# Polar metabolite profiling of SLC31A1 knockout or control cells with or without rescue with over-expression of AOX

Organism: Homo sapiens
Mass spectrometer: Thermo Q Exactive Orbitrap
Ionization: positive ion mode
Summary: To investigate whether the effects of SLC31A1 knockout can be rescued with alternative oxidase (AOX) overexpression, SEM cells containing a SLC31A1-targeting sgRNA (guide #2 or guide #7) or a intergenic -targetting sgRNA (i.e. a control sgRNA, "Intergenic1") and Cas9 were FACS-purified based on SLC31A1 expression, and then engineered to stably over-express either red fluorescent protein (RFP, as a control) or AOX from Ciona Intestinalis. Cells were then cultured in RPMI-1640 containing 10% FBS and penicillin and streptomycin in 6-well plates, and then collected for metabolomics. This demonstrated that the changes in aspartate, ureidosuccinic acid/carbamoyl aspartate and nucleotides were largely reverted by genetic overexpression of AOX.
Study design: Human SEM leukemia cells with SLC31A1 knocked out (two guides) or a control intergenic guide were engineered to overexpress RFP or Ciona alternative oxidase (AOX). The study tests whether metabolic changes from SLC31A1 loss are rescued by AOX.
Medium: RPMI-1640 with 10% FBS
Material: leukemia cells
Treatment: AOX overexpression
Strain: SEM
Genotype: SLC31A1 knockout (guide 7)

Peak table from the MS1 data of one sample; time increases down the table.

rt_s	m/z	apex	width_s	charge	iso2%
802	426.050	2.6e4	11	-	-
802	118.065	2.6e4	37	-	-
802	422.035	2.6e4	22	-	-
804	382.014	3.5e4	14	-	-
804	129.018	2.7e4	12	-	-
805	456.098	8.5e4	22	1	-
805	481.082	7.1e4	23	-	-
805	461.054	2.9e4	31	-	-
810	246.181	1.2e5	23	-	-
810	443.094	4.0e4	15	-	-
815	177.109	2.7e4	17	-	-
815	199.169	2.6e4	264	-	-
816	154.130	3.1e4	23	-	-
819	154.124	1.1e5	20	-	-
819	412.071	5.4e4	15	-	-
819	199.091	4.3e4	26	-	-
819	84.081	3.4e4	26	-	-
821	136.100	4.8e4	20	-	-
821	90.094	4.0e4	20	-	-
821	779.603	3.1e4	17	-	-
822	366.065	3.5e5	19	1	-
822	371.021	1.7e5	19	1	-
822	393.003	5.6e4	17	-	-
822	394.096	3.1e4	19	-	-
824	349.039	8.6e4	19	-	-
824	386.995	5.0e4	17	-	-
825	432.097	3.2e4	14	-	-
827	714.721	6.2e4	34	-	-
827	830.587	2.5e4	15	-	-
827	414.087	2.5e4	22	-	-
829	367.093	4.8e4	82	-	-
832	270.148	2.6e4	40	-	-
833	401.031	5.1e4	20	-	-
835	70.065	1.0e5	8	-	-
835	560.106	6.6e4	20	1	-
835	779.420	5.6e4	32	-	-
835	136.112	2.9e4	195	-	-
836	343.026	8.5e4	14	-	-
836	714.638	6.9e4	25	-	-
836	321.044	5.3e4	15	-	-
836	396.075	3.1e4	28	-	-
836	565.061	2.7e4	19	-	-
838	714.471	3.9e4	20	3	-
839	627.116	4.8e4	20	-	-
839	281.029	4.4e4	22	-	-
839	132.102	4.1e4	98	-	-
839	172.116	3.7e4	382	-	-
839	857.361	3.6e4	17	-	-
839	211.169	3.1e4	87	-	-
839	628.131	2.6e4	83	-	-
841	175.129	2.4e5	15	-	-
841	175.131	8.9e4	22	-	-
841	484.092	3.2e4	37	-	-
841	227.184	3.1e4	368	-	-
841	95.060	2.6e4	168	-	-
842	175.057	1.1e5	22	-	-
842	828.252	6.5e4	9	-	-
842	175.106	5.7e4	23	-	-
842	74.023	4.3e4	20	-	-
842	228.232	3.6e4	411	-	-
842	175.102	3.2e4	9	-	-
842	277.200	2.6e4	331	-	-
844	184.130	1.5e5	25	-	-
844	138.105	9.9e4	26	-	-
844	714.555	6.4e4	25	3	-
844	202.180	4.4e4	420	-	-
844	175.104	3.4e4	18	-	-
844	235.056	3.3e4	22	-	-
846	70.065	2.1e5	25	-	-
846	253.096	1.0e5	23	-	-
846	238.115	5.7e4	26	-	-
846	237.081	3.1e4	22	-	-
846	131.129	2.7e4	23	-	-
846	371.211	2.6e4	11	-	-
846	122.084	2.6e4	23	-	-
847	175.111	3.6e5	22	-	-
847	130.098	3.6e5	26	1	-
847	219.083	1.6e5	20	-	-
847	116.071	1.4e5	36	-	-
847	175.180	1.1e5	23	-	-
847	185.119	1.0e5	20	-	-
847	175.108	9.7e4	22	-	-
847	187.131	5.3e4	25	-	-
847	179.090	5.3e4	23	-	-
847	213.075	4.9e4	17	-	-
847	294.227	3.6e4	339	-	-
847	73.064	3.2e4	148	-	-
847	87.079	3.0e4	22	-	-
847	185.194	2.8e4	25	-	-
847	123.080	2.8e4	141	-	-
847	828.084	2.7e4	8	-	-
849	207.109	1.2e5	22	-	-
849	779.603	7.3e4	6	-	-
849	219.109	4.2e4	20	-	-
849	155.107	3.3e4	88	-	-
850	212.212	7.3e4	448	-	-
850	186.197	6.3e4	438	-	-
850	218.186	5.3e4	46	-	-
850	229.091	4.4e4	28	-	-
850	185.165	3.9e4	322	-	-
850	185.138	3.9e4	22	-	-
850	290.269	3.5e4	31	-	-
850	139.018	2.9e4	328	-	-
850	279.093	2.7e4	63	-	-
850	460.203	2.6e4	155	-	-
852	102.055	3.6e5	17	-	-
852	111.092	3.6e5	473	1	-
852	152.047	1.9e5	498	-	-
852	167.104	1.0e5	23	-	-
852	185.136	7.4e4	26	-	-
852	157.108	5.8e4	22	-	-
852	75.075	5.6e4	25	-	-
852	170.118	4.6e4	423	-	-
852	245.194	3.2e4	193	-	-
852	185.184	3.0e4	260	-	-
852	185.060	3.0e4	25	-	-
852	263.104	2.6e4	26	-	-
853	175.125	2.4e5	20	-	-
853	185.134	5.7e4	28	-	-
853	163.071	4.8e4	101	-	-
853	779.512	4.4e4	34	-	-
855	88.076	3.4e5	11	-	-
855	185.116	2.6e4	15	-	-
858	521.063	7.2e4	19	1	-
858	212.165	3.3e4	356	-	-
858	227.212	2.7e4	188	-	-
859	175.112	1.8e5	17	-	-
859	393.290	4.7e4	411	-	-
859	436.341	3.1e4	191	-	-
861	526.104	7.5e4	42	-	-
862	88.076	3.7e5	342	-	-
862	113.107	3.2e5	592	-	-
862	115.123	1.2e5	456	-	-
862	87.092	2.5e4	162	-	-
864	509.076	2.6e4	33	-	-
867	102.055	3.3e5	217	-	-
867	531.060	4.2e4	43	-	-
867	311.179	4.1e4	333	-	-
870	189.135	8.2e4	25	-	-
872	419.061	4.7e4	14	-	-
872	193.134	2.7e4	271	-	-
873	182.165	6.1e4	276	-	-
883	456.937	9.8e4	19	1	-
883	827.918	2.8e4	8	-	-
884	184.181	2.1e5	423	-	-
886	257.933	5.9e4	22	-	-
887	214.180	3.1e4	352	-	-
887	126.128	3.0e4	340	-	-
887	289.248	2.8e4	167	-	-
890	129.066	3.6e4	175	-	-
892	828.085	3.4e4	34	-	-
892	262.888	2.5e4	29	-	-
898	210.197	6.7e4	314	-	-
900	505.063	5.4e4	16	-	-
904	827.917	2.5e4	54	3	-
907	261.121	2.6e4	189	-	-
909	498.109	6.7e4	25	1	-
909	221.003	2.8e4	139	-	-
909	503.064	2.8e4	39	-	-
911	798.993	4.5e4	31	1	-
917	710.216	3.0e4	59	-	-
918	198.149	3.1e4	359	-	-
928	172.133	1.1e5	471	-	-
928	710.359	3.4e4	16	-	-
928	230.175	2.6e4	143	-	-
940	241.155	4.3e4	273	-	-
952	159.149	5.3e4	299	-	-
952	206.114	3.2e4	33	-	-
956	124.041	3.9e4	334	-	-
957	141.051	3.7e4	242	-	-
959	165.071	2.6e4	196	-	-
963	557.053	3.3e4	14	-	-
963	335.944	2.7e4	138	-	-
966	552.101	4.0e4	20	-	-
973	182.078	1.4e5	279	1	-
977	177.106	3.6e4	33	-	-
977	180.045	3.3e4	282	-	-
979	274.994	7.9e4	157	-	-
980	162.087	2.7e4	45	-	-
984	311.944	3.2e4	127	-	-
984	370.981	2.7e4	102	-	-
985	221.017	7.1e4	203	-	-
988	280.983	5.2e4	152	-	-
988	367.093	2.8e4	93	-	-
988	136.076	2.7e4	291	-	-
994	298.993	3.1e4	132	-	-
998	234.077	5.7e4	243	-	-
999	709.929	2.7e4	34	-	-
1001	352.971	4.3e4	120	-	-
1002	163.071	1.3e5	33	-	-
1002	378.900	5.0e4	121	-	-
1004	440.942	4.5e4	30	-	-
1004	575.086	2.6e4	30	-	-
1005	140.959	3.4e4	84	-	-
1005	334.960	3.0e4	137	-	-
1005	165.106	2.6e4	45	-	-
1008	709.786	3.4e4	11	-	-
1010	164.103	3.8e5	53	-	-
1010	158.165	2.1e5	102	-	-
1012	293.005	4.1e4	129	-	-
1013	353.954	3.1e4	129	-	-
1016	351.936	1.1e5	129	-	-
1016	322.909	6.0e4	158	1	-
1016	163.033	4.2e4	163	-	-
1016	710.073	3.5e4	11	-	-
1016	220.925	3.0e4	219	-	-
1018	346.981	3.7e4	135	-	-
1019	146.081	8.2e4	483	-	-
1021	197.017	9.9e4	135	-	-
1021	218.936	2.9e4	82	-	-
1021	192.131	2.7e4	311	-	-
1022	122.006	3.8e4	188	-	-
1025	278.903	3.7e4	149	-	-
1027	393.946	7.6e4	106	-	-
1027	304.899	3.5e4	130	-	-
1027	168.123	3.0e4	371	-	-
1027	202.918	2.6e4	54	-	-
1029	375.936	9.1e4	130	1	-
1029	256.984	3.6e4	135	-	-
1030	89.107	9.2e4	133	-	-
1030	452.880	7.1e4	112	-	-
1030	142.948	6.7e4	202	-	-
1030	119.040	4.2e4	81	-	-
1032	200.088	2.5e4	117	-	-
1033	179.061	5.2e4	79	-	-
1036	400.886	4.8e4	175	-	-
1038	135.077	5.6e4	33	-	-
1038	239.027	4.5e4	123	-	-
1039	300.884	2.6e4	45	-	-
1041	297.959	9.0e4	106	-	-
1041	418.892	4.1e4	70	-	-
1041	375.902	3.1e4	57	-	-
1043	273.960	5.4e4	70	-	-
1043	438.840	5.3e4	53	1	-
1043	331.001	3.8e4	324	-	-
1043	120.972	3.7e4	65	-	-
1043	390.877	3.3e4	79	-	-
1044	161.050	1.7e5	87	-	-
1044	137.050	4.1e4	71	-	-
1044	237.993	3.2e4	28	-	-
1046	374.902	2.0e5	70	-	-
1046	315.970	6.9e4	85	-	-
1046	422.865	5.3e4	34	-	-
1046	198.001	5.1e4	123	-	-
1046	709.929	3.2e4	25	-	-
1046	460.822	2.7e4	14	-	-
1047	143.040	1.8e5	129	-	-
1047	244.933	4.7e4	152	-	-
1047	344.891	3.6e4	48	-	-
1049	186.944	1.6e5	33	1	16
1049	296.925	1.2e5	45	-	-
1049	164.930	9.9e4	37	-	-
1049	266.915	4.3e4	28	-	-
1049	202.934	4.0e4	19	-	-
1049	400.856	3.9e4	12	-	-
1049	160.965	2.9e4	9	-	-
1050	226.937	1.4e5	11	-	-
1050	218.949	7.6e4	12	-	-
1050	362.897	7.2e4	11	-	-
1050	184.920	4.5e4	20	-	-
1050	219.983	3.3e4	65	-	-
1052	266.897	4.3e4	15	-	-
1052	396.847	3.5e4	12	-	-
1052	322.878	3.3e4	8	-	-
1052	332.900	2.7e4	6	-	-
1052	676.767	2.6e4	6	-	-
1053	464.843	6.7e4	9	-	-
1053	462.820	3.2e4	6	-	-
1055	208.154	5.8e4	452	-	-
1055	135.102	3.6e4	386	-	-
1055	315.174	3.2e4	337	-	-
1058	266.173	3.3e4	11	-	-
1058	215.223	2.6e4	18	-	-
1060	163.075	4.5e4	406	-	-
1060	222.113	3.4e4	34	-	-
1061	96.044	7.3e4	7	-	-
1063	484.895	1.7e5	16	-	-
1063	163.133	9.4e4	479	-	-
1063	433.330	9.3e4	407	-	-
1063	356.855	6.6e4	6	-	-
1065	75.199	8.4e4	22	-	-
1065	352.899	8.2e4	7	-	-
1067	84.963	3.3e5	9	-	-
1067	601.846	2.7e5	22	-	-
1067	332.868	2.0e5	25	-	-
1067	79.646	1.1e5	21	-	-
1067	70.315	1.1e5	28	-	-
1068	320.903	4.0e5	25	-	-
1068	123.055	2.3e5	21	-	-
1068	286.928	2.1e5	31	-	-
1068	770.306	2.1e5	28	-	-
1068	226.905	1.5e5	25	-	-
1068	209.942	1.4e5	29	-	-
1068	930.725	1.3e5	12	-	-
1068	843.296	1.3e5	9	-	-
1068	647.780	1.3e5	13	-	-
1068	77.642	1.2e5	7	-	-
1068	100.751	1.1e5	7	-	-
1068	689.768	1.0e5	16	-	-
1070	615.809	3.6e5	18	-	-
1070	509.849	3.5e5	22	-	-
1070	729.789	3.5e5	19	-	-
1070	678.764	3.3e5	22	-	-
1070	128.937	3.0e5	22	-	-
1070	655.327	2.8e5	20	-	-
1070	583.809	2.5e5	20	-	-
1070	248.931	2.5e5	20	-	-
1070	593.805	2.5e5	22	-	-
1070	234.824	2.1e5	23	-	-
1070	877.741	2.0e5	25	-	-
1070	274.791	1.8e5	9	-	-
1070	728.317	1.7e5	26	-	-
1070	380.853	1.5e5	15	-	-
1070	464.856	1.4e5	25	-	-
1070	292.908	1.4e5	40	-	-
1070	73.196	1.4e5	15	-	-
1070	438.831	1.4e5	15	-	-
1070	865.778	1.2e5	10	-	-
1071	812.299	3.0e5	20	-	-
1071	991.755	2.7e5	23	-	-
1071	907.272	2.3e5	19	2	-
1071	686.324	2.1e5	19	-	-
1071	972.715	2.0e5	22	-	-
1071	408.868	1.9e5	23	-	-
1071	700.761	1.5e5	15	-	-
1071	382.904	1.4e5	32	-	-
1071	70.753	1.4e5	12	-	-
1071	708.307	1.3e5	25	-	-
1071	747.826	1.3e5	19	-	-
1071	88.978	1.2e5	19	-	-
1073	170.950	3.6e5	32	-	-
1073	292.876	3.1e5	22	-	-
1073	709.778	3.0e5	20	-	-
1073	855.757	2.9e5	23	-	-
1073	939.745	2.9e5	22	-	-
1073	302.904	2.6e5	16	-	-
1073	976.660	2.5e5	20	-	-
1073	751.766	2.0e5	28	-	-
1073	981.734	2.0e5	7	-	-
1073	398.839	2.0e5	23	-	-
1073	792.288	2.0e5	16	-	-
1073	72.758	2.0e5	22	-	-
1073	678.808	1.7e5	25	-	-
1073	528.850	1.7e5	22	-	-
1073	722.773	1.6e5	21	-	-
1073	75.200	1.5e5	22	-	-
1073	252.921	1.5e5	15	-	-
1073	919.735	1.3e5	16	-	-
1073	887.261	1.2e5	12	-	-
1073	85.219	1.1e5	19	-	-
1074	656.799	3.9e5	20	-	-
1074	466.840	3.3e5	15	-	-
1074	594.803	3.0e5	23	-	-
1074	870.695	2.9e5	20	-	-
1074	249.965	2.5e5	16	-	-
1074	572.804	2.5e5	25	-	-
1074	625.798	2.4e5	18	-	-
1074	550.870	2.4e5	20	-	-
1074	834.282	2.4e5	16	-	-
1074	759.314	2.2e5	9	-	-
1074	960.250	2.1e5	9	-	-
1074	510.850	2.0e5	22	-	-
1074	941.713	1.8e5	7	-	-
1074	236.933	1.7e5	9	-	-
1074	718.827	1.6e5	25	-	-
1074	70.315	1.5e5	21	-	-
1074	294.872	1.4e5	25	-	-
1074	80.085	1.1e5	19	-	-
1076	250.949	3.8e5	28	-	-
1076	603.819	3.8e5	18	-	-
1076	771.776	3.2e5	20	-	-
1076	168.953	2.8e5	32	-	-
1076	888.734	2.7e5	19	-	-
1076	865.279	2.6e5	21	-	-
1076	462.877	2.6e5	20	-	-
1076	823.290	2.5e5	23	2	-
1076	104.992	1.9e5	31	-	-
1076	616.810	1.9e5	15	-	-
1076	835.752	1.9e5	23	-	-
1076	885.288	1.8e5	10	-	-
1076	79.647	1.8e5	18	-	-
1076	421.900	1.7e5	12	-	-
1076	82.089	1.3e5	22	-	-
1076	91.420	1.1e5	15	-	-
1077	970.739	3.9e5	18	-	-
1077	740.779	3.7e5	13	-	-
1077	711.751	3.0e5	15	-	-
1077	539.848	2.7e5	20	-	-
1077	824.760	2.5e5	19	-	-
1077	815.743	2.2e5	16	-	-
1077	327.007	1.9e5	421	-	-
1077	697.315	1.8e5	15	-	-
1077	532.833	1.5e5	23	-	-
1077	217.105	1.5e5	26	-	-
1077	100.752	1.3e5	10	-	-
1077	803.280	1.3e5	10	-	-
1077	122.097	1.1e5	18	-	-
1079	848.712	3.7e5	19	-	-
1079	889.741	3.5e5	19	-	-
1079	426.867	3.2e5	23	-	-
